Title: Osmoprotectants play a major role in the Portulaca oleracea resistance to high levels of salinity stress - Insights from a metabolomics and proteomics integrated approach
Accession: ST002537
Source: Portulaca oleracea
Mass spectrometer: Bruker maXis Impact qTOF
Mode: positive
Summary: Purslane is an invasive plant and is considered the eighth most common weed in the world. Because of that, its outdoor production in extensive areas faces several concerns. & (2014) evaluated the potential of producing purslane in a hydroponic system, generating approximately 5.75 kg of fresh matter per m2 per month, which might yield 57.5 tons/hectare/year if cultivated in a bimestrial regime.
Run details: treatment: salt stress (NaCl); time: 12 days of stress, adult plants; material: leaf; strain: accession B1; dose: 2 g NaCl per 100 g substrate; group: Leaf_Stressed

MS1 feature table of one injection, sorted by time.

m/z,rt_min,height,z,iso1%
532.4,15.78,1.6e3,-,-
401.2,15.79,2.2e3,-,-
261.9,15.79,1.4e3,-,-
527.4,15.79,2.5e3,-,-
474.3,15.79,2.0e3,-,-
533.3,15.79,1.7e3,-,-
186.0,15.79,1.6e3,-,-
552.4,15.79,1.4e3,-,-
425.4,15.80,1.7e3,-,-
445.3,15.81,1.9e3,-,-
551.9,15.81,2.3e3,-,-
451.4,15.81,2.2e3,-,-
336.3,15.81,1.5e3,-,-
256.3,15.82,2.3e3,-,-
393.3,15.82,1.7e3,-,-
238.1,15.82,1.7e3,-,-
489.3,15.82,1.6e3,-,-
447.3,15.82,1.6e3,-,-
190.9,15.82,1.1e3,-,-
107.1,15.83,1.9e3,-,-
554.4,15.83,1.2e3,-,-
488.4,15.83,2.4e3,-,-
371.2,15.83,1.3e3,-,-
136.0,15.83,1.1e3,-,-
551.6,15.84,1.9e3,-,-
383.3,15.84,1.9e3,-,-
725.5,15.84,1.7e3,-,-
439.4,15.84,1.1e3,-,-
403.2,15.84,1.9e3,-,-
226.2,15.85,1.7e3,-,-
569.4,15.85,1.2e3,-,-
751.5,15.86,1.5e3,-,-
98.5,15.86,1.6e3,-,-
371.2,15.86,1.5e3,-,-
664.5,15.87,1.6e3,-,-
707.5,15.87,1.7e3,-,-
637.3,15.89,2.2e3,-,-
370.3,15.89,2.5e3,-,-
268.3,15.89,2.2e3,-,-
427.2,15.89,2.0e3,-,-
590.4,15.89,1.4e3,-,-
162.0,15.89,1.3e3,-,-
576.4,15.90,2.5e3,-,-
615.5,15.90,2.2e3,-,-
89.0,15.90,1.4e3,-,-
530.4,15.91,2.3e3,-,-
488.4,15.91,2.1e3,-,-
256.3,15.92,2.5e3,-,-
393.3,15.92,2.0e3,-,-
679.4,15.92,1.8e3,-,-
754.0,15.92,1.4e3,-,-
783.0,15.92,1.2e3,-,-
638.4,15.92,2.2e3,-,-
106.0,15.93,1.7e3,-,-
610.2,15.94,1.3e3,-,-
532.4,15.94,2.2e3,-,-
238.1,15.94,1.4e3,-,-
162.0,15.94,1.3e3,-,-
144.0,15.95,1.9e3,-,-
508.4,15.96,2.6e3,-,-
591.4,15.96,2.6e3,-,-
96.0,15.96,2.6e3,-,-
98.5,15.96,1.6e3,-,-
150.1,15.96,2.0e3,-,-
245.2,15.97,1.6e3,-,-
663.5,15.98,1.7e3,-,-
393.3,15.98,2.4e3,-,-
465.4,15.98,2.2e3,-,-
686.5,15.98,1.5e3,-,-
603.4,15.99,2.2e3,-,-
422.4,15.99,1.5e3,-,-
378.3,16.00,2.5e3,-,-
642.5,16.01,2.2e3,-,-
580.4,16.01,2.4e3,-,-
283.2,16.01,1.3e3,-,-
245.2,16.02,2.4e3,-,-
663.5,16.02,1.8e3,-,-
385.3,16.03,2.5e3,-,-
496.3,16.03,1.4e3,-,-
783.0,16.03,1.3e3,-,-
371.2,16.04,2.4e3,-,-
722.5,16.04,2.1e3,-,-
485.9,16.04,2.0e3,-,-
497.3,16.04,1.8e3,-,-
700.6,16.04,1.4e3,-,-
577.4,16.04,2.6e3,-,-
554.4,16.04,2.5e3,-,-
147.0,16.04,1.8e3,-,-
494.6,16.04,1.5e3,-,-
659.5,16.04,1.2e3,-,-
656.5,16.05,1.5e3,-,-
584.5,16.05,1.5e3,-,-
483.4,16.06,2.3e3,-,-
98.5,16.06,1.5e3,-,-
515.4,16.06,2.5e3,-,-
407.3,16.06,1.2e3,-,-
256.3,16.07,2.1e3,-,-
385.3,16.07,2.0e3,-,-
551.6,16.08,2.0e3,-,-
422.4,16.08,1.3e3,-,-
